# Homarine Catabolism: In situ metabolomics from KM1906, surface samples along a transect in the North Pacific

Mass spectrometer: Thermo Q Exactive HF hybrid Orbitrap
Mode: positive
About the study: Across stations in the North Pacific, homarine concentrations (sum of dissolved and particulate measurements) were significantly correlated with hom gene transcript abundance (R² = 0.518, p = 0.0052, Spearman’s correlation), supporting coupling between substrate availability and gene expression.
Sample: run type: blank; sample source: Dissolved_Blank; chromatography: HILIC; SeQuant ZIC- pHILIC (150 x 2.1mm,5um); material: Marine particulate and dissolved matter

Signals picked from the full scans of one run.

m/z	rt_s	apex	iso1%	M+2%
482.405	205	1.4e4	-	-
105.070	205	1.4e4	-	-
126.074	206	2.0e4	-	-
126.055	206	1.5e4	-	-
256.059	207	1.8e4	-	-
394.353	207	1.8e4	-	-
384.146	207	1.6e4	-	-
123.081	207	1.4e4	-	-
185.184	208	1.6e4	-	-
200.201	208	1.5e4	-	-
289.249	209	2.0e4	-	-
138.091	209	1.5e4	-	-
131.163	210	2.4e4	-	-
88.022	210	1.6e4	-	-
275.277	210	1.6e4	-	-
124.076	210	1.5e4	-	-
156.991	211	2.1e4	-	-
355.935	211	1.6e4	-	-
212.033	212	2.0e4	-	-
227.302	212	1.7e4	-	-
278.212	212	1.6e4	-	-
356.881	212	1.6e4	-	-
194.997	212	1.6e4	-	-
416.373	212	1.6e4	-	-
71.050	212	1.5e4	-	-
84.045	213	2.3e4	-	-
304.248	213	2.1e4	-	-
189.149	213	1.7e4	-	-
337.330	213	1.6e4	-	-
213.113	213	1.4e4	-	-
181.163	214	1.4e4	-	-
150.113	215	4.5e4	-	-
255.075	216	1.9e4	-	-
350.327	216	1.5e4	-	-
191.128	218	1.9e4	-	-
164.971	218	1.5e4	-	-
183.030	218	1.4e4	-	-
127.112	219	1.8e4	-	-
109.065	219	1.5e4	-	-
153.127	219	1.4e4	-	-
